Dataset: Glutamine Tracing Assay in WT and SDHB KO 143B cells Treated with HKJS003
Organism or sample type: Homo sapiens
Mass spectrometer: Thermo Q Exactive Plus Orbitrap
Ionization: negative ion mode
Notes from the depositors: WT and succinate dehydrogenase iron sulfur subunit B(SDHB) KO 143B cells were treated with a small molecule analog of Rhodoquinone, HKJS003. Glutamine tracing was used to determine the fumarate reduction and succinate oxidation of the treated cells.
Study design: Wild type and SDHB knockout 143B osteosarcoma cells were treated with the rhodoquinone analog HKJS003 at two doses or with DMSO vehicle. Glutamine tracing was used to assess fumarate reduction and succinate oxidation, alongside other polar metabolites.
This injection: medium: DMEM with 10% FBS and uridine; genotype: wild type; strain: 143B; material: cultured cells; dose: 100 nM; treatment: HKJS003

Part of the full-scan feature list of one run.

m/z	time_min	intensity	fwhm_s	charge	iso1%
98.973	7.66	9.1e4	9	-	-
148.863	7.66	8.0e4	12	-	-
142.972	7.66	8.0e4	9	-	-
236.928	7.66	7.2e4	16	-	-
302.928	7.66	6.8e4	16	-	-
172.957	7.68	4.9e5	23	-	-
364.889	7.68	2.1e5	17	-	-
161.056	7.68	1.8e5	13	-	-
112.998	7.68	1.5e5	24	-	-
292.892	7.68	1.4e5	16	-	-
234.922	7.68	1.3e5	20	-	-
192.066	7.68	1.0e5	33	-	-
253.942	7.68	8.1e4	14	-	-
286.139	7.68	6.1e4	10	-	-
346.879	7.68	5.7e4	16	-	-
233.924	7.69	1.8e5	20	-	-
366.886	7.69	8.9e4	19	-	-
438.985	7.69	8.2e4	7	-	-
318.010	7.71	3.6e5	6	-	-
211.973	7.71	2.7e5	7	-	-
326.065	7.71	2.6e5	10	1	14
176.056	7.71	2.2e5	10	-	-
154.947	7.71	1.7e5	22	-	-
268.902	7.71	1.5e5	5	-	-
211.931	7.71	1.5e5	4	-	-
270.798	7.71	1.4e5	4	-	-
245.115	7.71	1.1e5	4	-	-
175.072	7.71	1.1e5	7	-	-
131.045	7.71	9.8e4	6	-	-
245.125	7.71	9.5e4	6	-	-
210.842	7.71	9.2e4	6	-	-
208.085	7.71	7.2e4	9	-	-
270.899	7.71	7.2e4	4	-	-
250.093	7.71	6.8e4	9	-	-
293.092	7.71	6.7e4	4	-	-
284.775	7.71	6.4e4	6	-	-
344.110	7.71	5.9e4	7	-	-
282.034	7.71	3.0e5	6	-	-
360.011	7.71	1.4e5	6	-	-
241.029	7.71	1.2e5	4	-	-
88.003	7.73	3.3e5	36	-	-
152.046	7.73	2.8e5	11	-	-
94.003	7.73	2.5e5	11	-	-
213.971	7.73	2.5e5	7	-	-
178.061	7.73	2.4e5	11	-	-
309.095	7.73	2.4e5	7	-	-
137.046	7.73	2.4e5	9	-	-
139.050	7.73	2.2e5	13	-	-
174.078	7.73	2.1e5	10	-	-
132.019	7.73	2.0e5	11	-	-
158.081	7.73	1.9e5	29	-	-
239.077	7.73	1.9e5	13	-	-
147.030	7.73	1.9e5	10	-	-
134.864	7.73	1.8e5	20	-	-
217.021	7.73	1.7e5	6	-	-
193.073	7.73	1.7e5	11	-	-
126.030	7.73	1.7e5	102	-	-
115.014	7.73	1.6e5	13	-	-
168.041	7.73	1.6e5	6	-	-
104.024	7.73	1.6e5	10	-	-
207.089	7.73	1.6e5	16	-	-
205.052	7.73	1.5e5	6	-	-
311.103	7.73	1.3e5	6	-	-
203.057	7.73	1.3e5	6	-	-
245.924	7.73	1.3e5	3	-	-
247.041	7.73	1.3e5	12	-	-
167.057	7.73	1.3e5	11	-	-
176.046	7.73	1.3e5	14	-	-
84.019	7.73	1.2e5	10	-	-
158.035	7.73	1.2e5	26	-	-
170.046	7.73	1.2e5	10	-	-
217.072	7.73	1.2e5	9	-	-
162.030	7.73	1.2e5	11	-	-
76.003	7.73	1.1e5	9	-	-
230.068	7.73	1.1e5	6	-	-
218.068	7.73	1.1e5	7	-	-
247.920	7.73	1.1e5	4	-	-
153.030	7.73	1.0e5	6	-	-
240.089	7.73	1.0e5	6	-	-
190.062	7.73	1.0e5	10	-	-
227.069	7.73	9.0e4	6	-	-
329.153	7.73	8.7e4	13	-	-
176.082	7.73	8.6e4	17	-	-
221.067	7.73	7.8e4	4	-	-
471.080	7.73	6.7e4	6	-	-
234.100	7.73	6.7e4	9	-	-
224.057	7.73	6.1e4	3	-	-
170.832	7.73	6.0e4	6	-	-
344.979	7.73	6.0e4	4	-	-
225.054	7.73	6.0e4	4	-	-
412.970	7.73	7.3e4	6	-	-
132.867	7.75	2.9e5	20	-	-
248.919	7.75	2.1e5	8	-	-
169.833	7.75	1.6e5	6	-	-
217.019	7.75	1.6e5	9	-	-
142.040	7.75	1.5e5	9	-	-
353.014	7.75	1.2e5	6	-	-
201.089	7.75	9.2e4	10	-	-
136.862	7.75	9.2e4	7	-	-
238.109	7.75	8.0e4	40	-	-
